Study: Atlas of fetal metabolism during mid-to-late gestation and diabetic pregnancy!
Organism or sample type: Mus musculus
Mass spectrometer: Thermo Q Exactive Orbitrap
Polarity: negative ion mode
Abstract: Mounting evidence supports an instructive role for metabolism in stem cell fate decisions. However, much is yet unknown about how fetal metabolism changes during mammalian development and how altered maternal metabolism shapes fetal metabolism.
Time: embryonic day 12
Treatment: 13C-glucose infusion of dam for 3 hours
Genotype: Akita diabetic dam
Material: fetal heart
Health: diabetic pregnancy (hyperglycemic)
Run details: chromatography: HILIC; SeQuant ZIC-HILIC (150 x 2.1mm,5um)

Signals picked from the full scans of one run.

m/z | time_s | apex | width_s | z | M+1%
258.909 | 938 | 4.6e4 | 17 | - | -
436.844 | 938 | 3.9e4 | 17 | - | -
182.939 | 938 | 3.9e4 | 14 | - | -
306.921 | 938 | 3.6e4 | 38 | - | -
304.901 | 938 | 3.2e4 | 21 | - | -
458.827 | 938 | 3.1e4 | 17 | - | -
283.906 | 938 | 3.1e4 | 14 | - | -
606.778 | 938 | 3.0e4 | 14 | - | -
318.888 | 938 | 2.5e4 | 14 | - | -
432.859 | 938 | 2.1e4 | 17 | - | -
405.846 | 938 | 2.0e4 | 31 | - | -
483.946 | 938 | 2.0e4 | 28 | - | -
344.877 | 941 | 1.6e5 | 17 | - | -
397.859 | 941 | 1.4e5 | 14 | - | -
364.873 | 941 | 1.3e5 | 17 | - | -
311.891 | 941 | 1.3e5 | 17 | - | -
450.841 | 941 | 1.2e5 | 17 | - | -
417.854 | 941 | 1.0e5 | 17 | - | -
409.866 | 941 | 1.0e5 | 14 | - | -
336.888 | 941 | 9.3e4 | 14 | - | -
556.805 | 941 | 8.8e4 | 17 | - | -
373.885 | 941 | 8.6e4 | 14 | - | -
356.885 | 941 | 8.4e4 | 17 | - | -
462.848 | 941 | 8.0e4 | 17 | - | -
503.823 | 941 | 7.6e4 | 17 | - | -
523.819 | 941 | 7.5e4 | 17 | - | -
495.834 | 941 | 7.3e4 | 17 | - | -
438.864 | 941 | 6.9e4 | 20 | - | -
515.830 | 941 | 6.2e4 | 21 | - | -
442.852 | 941 | 6.0e4 | 14 | - | -
384.875 | 941 | 6.0e4 | 24 | - | -
470.836 | 941 | 5.7e4 | 21 | - | -
548.817 | 941 | 5.6e4 | 17 | - | -
478.857 | 941 | 4.9e4 | 14 | - | -
366.885 | 941 | 4.8e4 | 24 | - | -
292.909 | 941 | 4.4e4 | 55 | - | -
396.861 | 941 | 4.3e4 | 14 | - | -
333.898 | 941 | 3.9e4 | 13 | - | -
320.903 | 941 | 3.8e4 | 14 | - | -
555.809 | 941 | 3.6e4 | 13 | - | -
346.888 | 941 | 2.8e4 | 14 | - | -
182.946 | 941 | 2.8e4 | 24 | - | -
313.902 | 941 | 2.2e4 | 24 | - | -
589.910 | 941 | 2.1e4 | 17 | - | -
175.932 | 941 | 1.5e4 | 14 | - | -
368.383 | 945 | 9.6e4 | 27 | - | -
576.801 | 945 | 6.1e4 | 13 | - | -
505.833 | 945 | 5.9e4 | 17 | - | -
609.789 | 945 | 5.7e4 | 27 | - | -
538.820 | 945 | 5.6e4 | 13 | - | -
452.852 | 945 | 4.2e4 | 13 | - | -
558.815 | 945 | 4.1e4 | 17 | - | -
399.870 | 945 | 4.0e4 | 17 | - | -
735.747 | 945 | 3.5e4 | 13 | - | -
768.736 | 945 | 3.3e4 | 24 | - | -
716.755 | 945 | 3.2e4 | 20 | - | -
485.838 | 945 | 3.0e4 | 24 | - | -
644.784 | 945 | 2.9e4 | 14 | - | -
100.973 | 948 | 2.0e5 | 41 | - | -
182.937 | 948 | 1.2e5 | 111 | - | -
643.796 | 948 | 7.2e4 | 20 | - | -
100.970 | 948 | 5.1e4 | 41 | - | -
82.973 | 948 | 5.0e4 | 17 | - | -
101.980 | 948 | 5.0e4 | 41 | - | -
813.731 | 948 | 4.8e4 | 17 | - | -
738.755 | 952 | 2.6e5 | 20 | 1 | 18
654.786 | 952 | 2.5e5 | 20 | - | -
100.996 | 952 | 2.3e5 | 14 | - | -
791.738 | 952 | 2.0e5 | 20 | - | -
683.438 | 952 | 1.8e5 | 20 | - | -
908.705 | 952 | 1.6e5 | 20 | - | -
802.738 | 952 | 1.6e5 | 20 | - | -
526.827 | 952 | 1.5e5 | 20 | - | -
877.705 | 952 | 1.5e5 | 20 | 1 | 41
844.721 | 952 | 1.5e5 | 20 | - | -
453.849 | 952 | 1.5e5 | 24 | - | -
897.703 | 952 | 1.3e5 | 20 | - | -
707.768 | 952 | 1.3e5 | 17 | - | -
732.091 | 952 | 1.2e5 | 17 | - | -
789.402 | 952 | 1.2e5 | 17 | - | -
983.670 | 952 | 1.1e5 | 14 | - | -
767.412 | 952 | 1.1e5 | 17 | - | -
601.803 | 952 | 1.1e5 | 24 | - | -
838.055 | 952 | 1.0e5 | 14 | - | -
613.297 | 952 | 9.7e4 | 20 | 2 | 84
760.750 | 952 | 9.7e4 | 20 | - | -
182.955 | 952 | 9.4e4 | 124 | - | -
719.261 | 952 | 8.6e4 | 17 | 2 | 66
860.044 | 952 | 8.6e4 | 14 | - | -
852.711 | 952 | 8.0e4 | 24 | - | -
666.279 | 952 | 7.7e4 | 17 | 2 | 75
580.311 | 952 | 7.4e4 | 14 | 2 | 68
749.760 | 952 | 7.3e4 | 17 | - | -
873.377 | 952 | 7.2e4 | 14 | - | -
652.789 | 952 | 6.8e4 | 24 | - | -
183.029 | 952 | 6.8e4 | 34 | - | -
825.226 | 952 | 6.7e4 | 14 | 2 | 121
560.315 | 952 | 6.6e4 | 20 | 2 | 50
686.275 | 952 | 6.1e4 | 17 | 2 | 57
950.685 | 952 | 5.7e4 | 20 | - | -
767.747 | 952 | 5.3e4 | 14 | - | -
655.288 | 952 | 5.1e4 | 14 | - | -
758.751 | 952 | 4.7e4 | 24 | - | -
772.243 | 952 | 4.5e4 | 14 | - | -
184.989 | 952 | 4.2e4 | 69 | - | -
759.405 | 952 | 4.1e4 | 14 | - | -
122.956 | 952 | 3.9e4 | 24 | - | -
864.712 | 952 | 3.7e4 | 17 | - | -
905.691 | 952 | 3.3e4 | 20 | - | -
874.700 | 952 | 3.1e4 | 20 | - | -
73.976 | 952 | 3.0e4 | 14 | - | -
757.745 | 952 | 2.8e4 | 17 | - | -
752.077 | 952 | 2.8e4 | 14 | - | -
449.860 | 952 | 2.5e4 | 27 | - | -
484.849 | 955 | 2.2e5 | 31 | - | -
101.011 | 955 | 1.8e5 | 20 | - | -
188.966 | 955 | 1.6e5 | 24 | - | -
673.764 | 955 | 1.5e5 | 17 | - | -
401.369 | 955 | 1.5e5 | 27 | - | -
754.081 | 955 | 1.5e5 | 17 | - | -
123.002 | 955 | 1.4e5 | 21 | - | -
314.899 | 955 | 1.2e5 | 27 | - | -
122.970 | 955 | 1.2e5 | 41 | - | -
348.387 | 955 | 1.2e5 | 24 | 2 | 60
182.992 | 955 | 1.0e5 | 31 | - | -
124.000 | 955 | 9.7e4 | 27 | - | -
590.814 | 955 | 9.0e4 | 20 | - | -
184.993 | 955 | 8.3e4 | 31 | - | -
140.994 | 955 | 8.3e4 | 21 | - | -
168.972 | 955 | 7.9e4 | 21 | - | -
189.006 | 955 | 7.7e4 | 17 | - | -
866.713 | 955 | 7.5e4 | 17 | - | -
122.973 | 955 | 7.5e4 | 17 | - | -
99.041 | 955 | 7.1e4 | 34 | - | -
739.258 | 955 | 6.8e4 | 17 | 2 | 71
715.754 | 955 | 6.6e4 | 27 | - | -
143.031 | 955 | 6.6e4 | 34 | - | -
808.059 | 955 | 6.2e4 | 17 | - | -
141.021 | 955 | 6.1e4 | 21 | - | -
832.710 | 955 | 5.6e4 | 24 | - | -
688.763 | 955 | 5.3e4 | 20 | - | -
821.718 | 955 | 5.1e4 | 20 | - | -
792.241 | 955 | 4.9e4 | 14 | - | -
830.048 | 955 | 4.5e4 | 17 | - | -
178.974 | 955 | 4.5e4 | 38 | - | -
185.033 | 955 | 4.5e4 | 21 | - | -
294.960 | 955 | 4.3e4 | 14 | - | -
144.993 | 955 | 4.2e4 | 34 | - | -
754.416 | 955 | 4.1e4 | 14 | - | -
958.675 | 955 | 3.4e4 | 14 | - | -
919.694 | 955 | 3.4e4 | 17 | - | -
115.000 | 955 | 3.4e4 | 55 | - | -
810.728 | 955 | 2.6e4 | 24 | - | -
704.762 | 955 | 2.6e4 | 27 | - | -
383.889 | 955 | 2.1e4 | 20 | - | -
378.885 | 959 | 2.5e5 | 21 | - | -
100.988 | 959 | 1.9e5 | 31 | - | -
187.954 | 959 | 1.9e5 | 21 | - | -
200.956 | 959 | 1.7e5 | 27 | - | -
147.962 | 959 | 1.6e5 | 24 | - | -
253.927 | 959 | 1.5e5 | 21 | - | -
356.904 | 959 | 1.5e5 | 21 | - | -
693.759 | 959 | 1.5e5 | 14 | - | -
726.747 | 959 | 1.4e5 | 17 | - | -
746.746 | 959 | 1.3e5 | 20 | - | -
779.729 | 959 | 1.2e5 | 14 | - | -
567.800 | 959 | 1.1e5 | 17 | - | -
343.896 | 959 | 9.9e4 | 17 | - | -
293.919 | 959 | 9.6e4 | 17 | - | -
100.988 | 959 | 8.9e4 | 48 | - | -
183.024 | 959 | 8.7e4 | 24 | - | -
250.939 | 959 | 6.9e4 | 17 | - | -
256.926 | 959 | 6.5e4 | 27 | - | -
359.891 | 959 | 6.2e4 | 24 | - | -
81.990 | 959 | 6.1e4 | 34 | - | -
163.993 | 959 | 5.9e4 | 17 | - | -
160.964 | 959 | 5.9e4 | 55 | - | -
131.967 | 959 | 5.8e4 | 17 | - | -
270.942 | 959 | 5.7e4 | 14 | - | -
99.005 | 959 | 5.0e4 | 24 | - | -
205.006 | 959 | 4.7e4 | 14 | - | -
399.883 | 959 | 3.4e4 | 24 | - | -
840.698 | 962 | 2.2e5 | 14 | - | -
82.973 | 962 | 1.9e5 | 24 | - | -
620.782 | 962 | 1.7e5 | 14 | - | -
122.971 | 962 | 1.7e5 | 27 | - | -
122.930 | 962 | 1.6e5 | 21 | - | -
182.988 | 962 | 1.6e5 | 38 | - | -
165.972 | 962 | 1.5e5 | 24 | - | -
587.796 | 962 | 1.4e5 | 14 | - | -
640.778 | 962 | 1.3e5 | 14 | - | -
228.894 | 962 | 1.2e5 | 17 | - | -
188.946 | 962 | 1.1e5 | 21 | - | -
188.931 | 962 | 9.3e4 | 24 | - | -
166.933 | 962 | 8.8e4 | 21 | - | -
150.961 | 962 | 8.8e4 | 17 | - | -
662.772 | 962 | 8.7e4 | 27 | - | -
204.970 | 962 | 8.5e4 | 21 | - | -
84.989 | 962 | 8.2e4 | 31 | - | -
190.954 | 962 | 7.6e4 | 17 | - | -
